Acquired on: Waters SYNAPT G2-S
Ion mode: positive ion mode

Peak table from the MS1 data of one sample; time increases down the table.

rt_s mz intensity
662 177.003 5.3e3
662 138.951 3.8e3
662 198.972 3.6e3
662 206.035 2.6e3
662 813.390 2.5e3
662 223.044 2.2e3
662 265.001 2.1e3
662 240.965 2.0e3
662 343.294 1.9e3
662 157.961 1.7e3
662 154.983 1.7e3
662 283.011 1.5e3
662 251.039 1.5e3
662 354.173 1.5e3
662 233.954 1.4e3
662 182.081 1.3e3
662 195.014 1.3e3
662 671.322 1.2e3
667 348.068 3.4e4
667 136.062 8.1e3
667 767.398 3.4e3
667 714.319 1.2e3
670 225.144 3.7e3
670 326.227 2.0e3
670 245.026 1.7e3
670 768.380 1.4e3
670 547.276 1.2e3
670 233.914 1.1e3
670 827.410 1.1e3
674 297.021 1.0e4
674 417.043 3.8e3
674 283.045 2.6e3
674 399.033 2.2e3
674 383.060 2.2e3
674 359.122 1.6e3
674 617.307 1.5e3
674 829.401 1.1e3
674 764.344 1.1e3
674 836.405 1.1e3
674 778.360 1.1e3
674 785.363 1.1e3
679 281.047 2.3e4
679 263.036 1.1e4
679 266.122 3.8e3
679 812.409 3.5e3
679 375.096 3.0e3
679 239.000 2.6e3
679 279.011 2.2e3
679 156.077 1.6e3
679 834.394 1.5e3
679 806.371 1.3e3
679 789.384 1.3e3
679 823.390 1.2e3
682 401.070 3.1e3
682 356.069 2.4e3
682 814.394 1.6e3
682 280.138 1.3e3
682 351.088 1.1e3
682 210.156 1.1e3
687 359.024 2.2e3
687 374.176 2.1e3
687 143.013 1.5e3
687 144.982 1.5e3
687 252.169 1.4e3
687 761.383 1.1e3
691 282.048 4.7e3
691 312.164 3.2e3
691 298.022 1.9e3
691 374.997 1.9e3
691 835.406 1.5e3
691 839.425 1.4e3
696 796.883 1.2e3
700 161.024 2.4e3
700 370.167 1.5e3
700 716.341 1.1e3
703 295.161 1.3e3
703 833.410 1.1e3
708 428.034 3.4e3
708 110.071 2.2e3
708 574.280 1.5e3
708 638.311 1.2e3
712 681.330 1.2e3
712 797.395 1.1e3
712 645.816 1.1e3
712 779.363 1.1e3
720 796.403 2.2e3
720 752.365 1.2e3
720 654.822 1.2e3
720 590.295 1.2e3
720 737.355 1.1e3
725 158.951 3.9e3
725 182.987 2.1e3
725 647.314 1.2e3
729 838.434 2.4e3
729 285.000 1.6e3
729 645.316 1.4e3
729 680.835 1.3e3
729 708.331 1.2e3
729 690.848 1.1e3
732 689.829 1.3e3
732 176.961 1.3e3
732 417.036 1.2e3
732 502.246 1.1e3
732 830.909 1.1e3
732 575.789 1.1e3
737 838.419 1.5e3
737 236.927 1.5e3
741 796.395 1.6e3
741 836.219 1.6e3
741 177.966 1.5e3
741 724.863 1.5e3
741 759.379 1.3e3
741 760.361 1.2e3
741 688.834 1.2e3
741 603.293 1.1e3
741 760.886 1.1e3
746 611.305 1.4e3
746 761.374 1.4e3
746 317.173 1.3e3
746 655.335 1.3e3
746 241.234 1.2e3
749 613.155 1.9e4
749 614.155 1.2e4
749 689.344 1.3e3
749 654.322 1.2e3
749 653.318 1.2e3
754 653.833 1.2e3
754 724.348 1.1e3
754 584.299 1.1e3
758 359.238 1.8e3
758 716.356 1.3e3
758 751.866 1.2e3
758 414.193 1.1e3
761 824.406 1.6e3
761 733.359 1.6e3
761 646.826 1.4e3
761 692.328 1.1e3
761 711.351 1.1e3
766 299.019 1.7e3
766 228.089 1.4e3
766 831.411 1.4e3
766 804.393 1.2e3
766 610.814 1.1e3
766 265.035 1.1e3
770 620.315 1.5e3
770 753.874 1.3e3
770 655.832 1.1e3
775 184.073 9.6e3
775 682.341 1.6e3
775 831.390 1.5e3
775 782.379 1.4e3
775 633.324 1.3e3
775 788.385 1.2e3
775 845.417 1.2e3
775 795.891 1.2e3
775 709.347 1.1e3
778 725.362 1.5e3
778 717.862 1.5e3
778 823.389 1.5e3
778 840.411 1.3e3
783 770.359 1.3e3
783 809.405 1.1e3
787 753.378 1.5e3
787 691.353 1.1e3
790 796.397 1.6e3
790 209.166 1.5e3
790 760.886 1.4e3
790 816.396 1.2e3
795 619.817 1.4e3
795 831.902 1.1e3
799 655.333 1.7e3
799 610.809 1.2e3
799 773.376 1.1e3
804 831.914 1.7e3
804 805.402 1.2e3
807 769.393 1.1e3
812 798.400 1.3e3
816 268.262 2.2e3
816 799.240 1.7e3
816 800.873 1.3e3
819 690.852 1.3e3
824 800.719 1.6e3
824 796.408 1.4e3
824 840.420 1.3e3
824 191.115 1.1e3
824 832.421 1.1e3
836 726.373 1.3e3
848 132.102 1.1e3
856 355.286 3.7e3
873 800.568 1.2e3
877 103.076 7.6e3
881 150.112 2.7e3
881 401.236 1.1e3
885 175.133 8.9e3
885 337.256 1.1e3
890 166.107 2.2e3
893 354.283 1.8e4
893 359.238 3.1e3
893 375.212 3.0e3
913 721.505 2.0e3
